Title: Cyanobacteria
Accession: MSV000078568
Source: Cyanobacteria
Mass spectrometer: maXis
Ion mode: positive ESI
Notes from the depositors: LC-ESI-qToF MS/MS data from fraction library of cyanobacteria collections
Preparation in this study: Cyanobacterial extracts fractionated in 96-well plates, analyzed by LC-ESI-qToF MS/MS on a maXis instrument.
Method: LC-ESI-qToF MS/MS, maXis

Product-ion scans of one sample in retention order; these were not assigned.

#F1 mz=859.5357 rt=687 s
{"x": [447.9269, 469.2781, 470.2815, 495.2909, 723.5045, 724.5031, 725.5086, 855.6365, 857.6824, 859.5404],
 "y": [10, 21, 12, 9, 100, 57, 22, 9, 14, 48]}

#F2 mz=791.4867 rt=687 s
{"x": [209.0052, 331.2866, 469.2755, 495.2941, 723.4983, 724.5049, 725.5080, 726.5006, 745.4862, 789.5560],
 "y": [4, 4, 13, 15, 100, 53, 9, 4, 6, 4]}

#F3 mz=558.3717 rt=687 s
{"x": [139.0904, 284.2933, 466.2294, 483.3368, 515.5032, 555.3832, 556.4252, 556.5226, 556.8383, 558.3727],
 "y": [5, 6, 6, 6, 7, 6, 9, 8, 6, 100]}

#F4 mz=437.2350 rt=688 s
{"x": [122.0937, 149.0384, 184.8880, 287.1135, 320.8569, 371.1628, 371.1997, 434.2527, 434.7426, 437.2381],
 "y": [6, 6, 8, 4, 5, 5, 6, 5, 6, 100]}

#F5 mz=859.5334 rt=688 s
{"x": [226.9469, 442.2993, 469.2720, 494.5596, 495.2909, 723.4990, 724.5021, 725.5079, 855.5965, 859.5331],
 "y": [7, 7, 6, 11, 14, 100, 38, 12, 8, 32]}

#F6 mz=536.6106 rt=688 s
{"x": [211.2050, 265.9630, 285.2407, 286.2474, 311.2549, 312.2671, 521.4506, 522.4608, 533.2931, 536.6116],
 "y": [9, 16, 39, 10, 57, 13, 34, 10, 10, 100]}

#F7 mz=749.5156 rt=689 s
{"x": [219.2120, 237.2220, 311.2529, 495.2921, 496.2960, 497.2968, 746.5854, 746.8457, 747.8511, 749.5155],
 "y": [2, 2, 5, 24, 13, 3, 2, 4, 2, 100]}

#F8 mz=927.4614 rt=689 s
{"x": [158.9622, 226.9492, 467.2522, 494.5629, 495.2879, 495.5644, 508.5895, 723.4982, 724.5074, 924.5817],
 "y": [20, 24, 16, 56, 18, 16, 17, 100, 28, 17]}

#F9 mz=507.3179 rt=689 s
{"x": [246.1124, 258.8817, 389.2910, 421.2185, 437.2328, 438.2270, 441.3040, 460.2263, 469.3281, 504.3524],
 "y": [50, 50, 49, 69, 100, 73, 54, 58, 50, 49]}

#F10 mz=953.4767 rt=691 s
{"x": [226.9516, 495.3001, 522.5842, 535.2848, 749.5145, 750.5150, 751.5165, 907.4697, 908.4812, 953.4753],
 "y": [16, 15, 13, 25, 100, 52, 19, 18, 20, 12]}

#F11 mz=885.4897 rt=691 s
{"x": [494.5674, 495.2914, 496.2980, 748.4648, 749.5175, 750.5215, 751.5199, 882.7993, 883.5326, 883.6251],
 "y": [6, 23, 7, 4, 100, 36, 15, 4, 4, 5]}

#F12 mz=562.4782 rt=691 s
{"x": [140.1133, 237.2221, 311.2558, 312.2610, 313.2709, 547.4707, 548.4805, 559.3575, 560.3869, 562.4803],
 "y": [6, 6, 100, 14, 5, 34, 8, 6, 8, 25]}

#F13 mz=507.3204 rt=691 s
{"x": [167.0688, 188.1051, 331.0866, 421.4379, 437.2284, 437.2468, 459.2266, 505.2666, 505.3308, 507.3258],
 "y": [19, 17, 17, 18, 20, 19, 18, 19, 32, 100]}

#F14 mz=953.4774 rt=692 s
{"x": [158.9635, 226.9520, 494.5659, 495.2968, 535.2844, 749.5134, 750.5181, 751.5275, 771.4979, 953.4701],
 "y": [36, 73, 16, 20, 17, 100, 37, 24, 16, 16]}

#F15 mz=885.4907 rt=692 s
{"x": [311.2577, 495.2917, 496.2967, 497.2887, 749.5171, 750.5193, 751.5225, 752.5219, 883.7521, 885.4901],
 "y": [6, 27, 7, 5, 100, 52, 20, 4, 6, 4]}

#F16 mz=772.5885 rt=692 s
{"x": [94.0670, 277.2444, 331.1721, 333.2448, 542.8422, 634.3459, 705.4121, 710.6550, 768.5368, 772.5848],
 "y": [21, 20, 17, 19, 17, 20, 17, 18, 27, 100]}

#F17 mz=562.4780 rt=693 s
{"x": [135.1180, 193.1972, 237.2209, 311.2552, 312.2570, 547.4732, 548.4708, 559.3421, 559.5698, 562.4790],
 "y": [21, 13, 25, 100, 31, 46, 24, 10, 10, 19]}

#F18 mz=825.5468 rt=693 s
{"x": [289.1978, 438.4933, 494.5467, 521.3170, 611.8121, 757.4593, 761.4631, 807.5876, 822.4741, 825.5434],
 "y": [9, 15, 12, 19, 10, 12, 9, 9, 11, 100]}

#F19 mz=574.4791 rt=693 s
{"x": [95.0850, 121.1016, 124.0742, 142.9402, 165.1655, 209.1259, 523.8782, 559.4883, 571.8517, 574.4775],
 "y": [11, 11, 10, 9, 10, 10, 12, 11, 9, 100]}

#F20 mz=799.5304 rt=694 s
{"x": [227.2010, 311.2571, 312.2554, 497.3049, 498.3094, 547.4286, 547.4703, 548.4831, 797.6515, 799.5298],
 "y": [9, 63, 13, 33, 16, 9, 11, 19, 9, 100]}

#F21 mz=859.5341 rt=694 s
{"x": [495.2823, 495.5681, 749.5123, 750.5175, 751.5823, 756.6091, 857.5009, 857.6763, 857.7493, 859.5305],
 "y": [15, 16, 36, 44, 12, 12, 13, 15, 13, 100]}

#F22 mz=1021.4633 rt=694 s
{"x": [226.9478, 495.2879, 495.5769, 496.3017, 749.5144, 750.5134, 751.5213, 772.5043, 975.4631, 977.4603],
 "y": [13, 16, 11, 13, 100, 42, 15, 14, 18, 9]}

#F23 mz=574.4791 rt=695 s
{"x": [131.0055, 166.0902, 171.0645, 251.2063, 317.1316, 320.8889, 545.2936, 571.3756, 572.8777, 574.4802],
 "y": [7, 6, 8, 6, 6, 7, 7, 7, 7, 100]}

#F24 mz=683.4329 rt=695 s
{"x": [269.2143, 276.1090, 291.1813, 521.5760, 565.3286, 613.3370, 646.9348, 681.0726, 681.4519, 683.4322],
 "y": [5, 5, 5, 5, 5, 9, 5, 5, 7, 100]}

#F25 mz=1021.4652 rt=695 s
{"x": [145.0443, 226.9522, 492.5646, 496.3023, 749.5203, 750.5060, 771.5079, 823.4738, 955.5811, 975.4562],
 "y": [10, 23, 11, 12, 100, 19, 13, 11, 12, 14]}

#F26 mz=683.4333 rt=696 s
{"x": [194.1891, 226.9480, 255.2382, 291.2122, 297.2856, 327.2019, 364.1439, 597.3137, 613.3342, 683.4355],
 "y": [5, 5, 5, 5, 6, 6, 5, 8, 13, 100]}

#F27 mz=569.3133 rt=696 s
{"x": [226.9515, 282.3171, 294.9339, 362.9285, 430.9029, 522.5553, 548.4731, 565.3718, 567.2786, 569.3119],
 "y": [32, 14, 16, 22, 28, 17, 12, 12, 12, 100]}

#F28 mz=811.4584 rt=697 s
{"x": [150.1270, 230.9947, 331.2875, 351.2475, 352.2488, 353.2645, 495.5616, 749.5239, 809.4515, 811.4608],
 "y": [26, 23, 35, 31, 19, 37, 21, 33, 43, 100]}

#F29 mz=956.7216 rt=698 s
{"x": [226.9515, 227.2001, 228.2038, 255.2308, 256.2340, 494.5552, 749.5044, 750.5065, 751.4924, 956.7272],
 "y": [17, 91, 9, 100, 11, 10, 11, 17, 12, 61]}

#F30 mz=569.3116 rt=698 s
{"x": [158.9642, 226.9502, 312.2804, 362.9276, 430.9113, 522.5542, 567.2878, 567.5966, 567.6367, 569.3107],
 "y": [13, 37, 8, 46, 11, 33, 8, 12, 14, 100]}

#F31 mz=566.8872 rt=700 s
{"x": [158.9645, 226.9475, 265.9616, 282.3063, 362.9265, 430.9133, 522.5632, 530.5278, 563.3740, 565.3817],
 "y": [52, 74, 38, 39, 100, 62, 73, 42, 48, 46]}

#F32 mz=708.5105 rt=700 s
{"x": [439.2008, 495.2655, 496.2668, 551.3270, 552.3305, 607.3871, 663.4528, 664.4553, 665.4561, 708.5099],
 "y": [17, 68, 25, 38, 12, 12, 74, 36, 9, 100]}

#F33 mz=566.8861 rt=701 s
{"x": [107.0879, 158.9618, 226.9520, 294.9366, 310.3277, 362.9216, 430.9082, 522.5520, 529.8000, 565.3304],
 "y": [17, 38, 100, 20, 16, 83, 39, 22, 21, 26]}

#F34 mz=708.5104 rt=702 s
{"x": [439.2029, 440.2046, 495.2654, 496.2694, 551.3279, 552.3297, 607.3881, 663.4525, 664.4552, 708.5094],
 "y": [19, 7, 100, 34, 47, 13, 15, 64, 26, 70]}

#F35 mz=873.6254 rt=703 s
{"x": [215.0878, 215.1255, 217.1047, 226.9510, 257.2357, 604.9113, 685.4159, 805.5295, 871.4612, 873.6273],
 "y": [7, 8, 29, 4, 2, 2, 2, 3, 2, 100]}

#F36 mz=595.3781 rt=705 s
{"x": [226.9501, 300.2693, 362.9205, 522.3269, 525.2936, 526.2894, 592.3917, 592.6194, 593.3218, 595.3802],
 "y": [8, 19, 9, 7, 8, 10, 10, 9, 7, 100]}

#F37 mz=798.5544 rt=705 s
{"x": [136.1115, 137.1105, 226.9485, 521.3101, 556.7636, 662.4284, 663.4478, 727.4712, 794.5663, 795.5025],
 "y": [100, 21, 13, 13, 9, 11, 13, 11, 12, 11]}

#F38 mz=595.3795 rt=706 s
{"x": [158.9693, 226.0689, 226.9543, 300.2700, 410.3220, 525.2976, 527.2786, 592.8748, 593.3926, 595.3810],
 "y": [8, 7, 7, 9, 6, 15, 6, 6, 6, 100]}

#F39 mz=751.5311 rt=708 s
{"x": [217.1603, 226.9538, 265.9625, 420.2631, 685.4351, 747.8500, 748.8553, 749.5208, 749.6346, 751.5298],
 "y": [11, 19, 16, 12, 17, 28, 16, 48, 13, 100]}

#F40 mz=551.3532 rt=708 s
{"x": [425.2166, 427.6681, 481.2618, 482.2533, 508.5437, 509.5485, 510.5505, 548.6139, 549.3911, 551.3542],
 "y": [7, 7, 21, 9, 93, 37, 12, 7, 8, 100]}

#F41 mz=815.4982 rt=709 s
{"x": [150.1273, 226.9564, 353.2683, 561.2781, 749.5139, 751.5271, 811.5312, 813.4673, 813.5094, 815.5077],
 "y": [19, 12, 15, 11, 13, 22, 10, 17, 15, 100]}

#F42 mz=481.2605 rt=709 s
{"x": [125.9329, 152.1604, 254.2821, 271.1456, 282.3158, 321.2398, 441.2953, 442.2963, 443.2134, 481.2629],
 "y": [6, 7, 5, 5, 5, 5, 11, 8, 5, 100]}

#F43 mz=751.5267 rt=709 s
{"x": [119.0891, 135.1177, 321.2220, 401.9445, 685.4371, 747.8409, 748.8627, 749.5109, 749.8587, 751.5350],
 "y": [11, 10, 10, 10, 30, 22, 15, 31, 11, 100]}

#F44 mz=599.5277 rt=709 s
{"x": [177.1603, 188.0651, 226.9518, 296.2614, 300.2682, 362.9268, 492.4588, 596.3953, 597.3826, 599.5311],
 "y": [10, 10, 25, 10, 33, 17, 18, 48, 14, 100]}

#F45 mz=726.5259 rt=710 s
{"x": [386.4356, 588.4969, 589.4962, 657.3701, 685.4364, 686.4393, 687.4449, 723.5640, 724.5170, 726.5284],
 "y": [7, 15, 12, 9, 100, 44, 17, 8, 9, 19]}

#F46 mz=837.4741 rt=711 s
{"x": [226.9501, 430.9142, 566.8813, 634.8996, 702.8611, 833.5978, 833.6143, 834.6131, 835.5299, 837.4749],
 "y": [21, 10, 9, 7, 10, 20, 18, 9, 9, 100]}

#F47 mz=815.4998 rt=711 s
{"x": [158.9630, 226.9530, 353.2674, 531.2401, 559.2339, 591.2582, 749.5423, 811.4540, 813.5095, 813.6190],
 "y": [60, 72, 46, 100, 43, 72, 46, 47, 53, 41]}

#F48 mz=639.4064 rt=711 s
{"x": [230.0936, 497.2744, 517.2362, 520.5806, 570.3147, 636.4217, 636.4674, 637.2883, 637.4138, 639.4086],
 "y": [8, 9, 8, 9, 9, 8, 9, 8, 14, 100]}

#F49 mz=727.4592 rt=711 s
{"x": [588.4937, 589.5017, 590.5077, 662.4332, 685.4338, 686.4396, 687.4578, 725.1398, 725.5615, 727.4564],
 "y": [36, 12, 8, 8, 68, 45, 9, 8, 8, 100]}

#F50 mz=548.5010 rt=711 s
{"x": [166.0905, 217.2012, 262.2520, 263.2591, 481.2632, 508.5437, 518.4862, 530.4822, 545.4042, 546.3655],
 "y": [25, 21, 50, 22, 100, 47, 28, 22, 27, 27]}

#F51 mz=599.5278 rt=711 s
{"x": [199.0991, 226.9490, 300.2671, 301.2726, 344.2299, 492.4602, 493.4507, 596.3856, 597.3920, 599.5278],
 "y": [11, 23, 30, 13, 14, 17, 14, 26, 11, 100]}

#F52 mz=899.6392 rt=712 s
{"x": [158.9642, 226.9520, 241.1610, 265.9628, 310.2777, 766.5690, 829.5977, 837.4648, 896.5594, 899.6436],
 "y": [6, 9, 7, 8, 7, 8, 12, 9, 10, 100]}

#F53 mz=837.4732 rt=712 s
{"x": [173.0753, 226.9510, 294.9416, 498.8965, 509.2107, 583.2609, 702.8613, 772.4913, 834.4705, 837.4749],
 "y": [9, 31, 7, 9, 9, 8, 15, 8, 7, 100]}

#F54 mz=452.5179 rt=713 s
{"x": [141.1329, 158.9660, 173.0748, 184.8927, 216.9194, 261.1542, 385.2345, 449.2109, 450.2957, 452.5202],
 "y": [7, 7, 7, 8, 7, 7, 7, 7, 7, 100]}

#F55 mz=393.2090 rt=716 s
{"x": [69.8840, 149.0310, 158.9607, 292.1396, 325.0699, 354.1632, 362.2012, 390.2576, 391.1838, 393.2081],
 "y": [5, 4, 5, 4, 4, 4, 4, 4, 4, 100]}

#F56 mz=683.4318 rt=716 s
{"x": [226.9497, 311.2892, 479.0795, 512.1821, 613.3368, 617.3676, 679.5146, 680.4380, 681.3881, 683.4306],
 "y": [9, 7, 6, 6, 12, 7, 7, 7, 10, 100]}

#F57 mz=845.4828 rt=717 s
{"x": [486.1978, 515.2394, 531.2356, 559.2297, 560.2363, 591.2606, 592.2612, 593.2631, 843.4995, 845.4829],
 "y": [5, 5, 22, 29, 7, 33, 15, 7, 5, 100]}

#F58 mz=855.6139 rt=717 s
{"x": [226.9494, 315.1602, 559.2306, 752.5154, 785.5726, 818.4603, 824.5641, 852.7126, 853.5685, 855.6165],
 "y": [5, 3, 3, 4, 7, 3, 3, 3, 3, 100]}

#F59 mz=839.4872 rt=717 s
{"x": [226.9503, 362.9301, 430.9079, 531.2357, 559.2360, 583.2427, 591.2549, 771.4861, 837.4727, 839.4907],
 "y": [68, 16, 14, 17, 13, 13, 20, 18, 100, 89]}

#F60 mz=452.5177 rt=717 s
{"x": [243.2917, 252.8711, 351.1918, 382.3131, 385.2138, 393.2317, 394.1913, 403.2242, 419.2585, 452.5178],
 "y": [6, 7, 6, 6, 6, 7, 5, 6, 5, 100]}
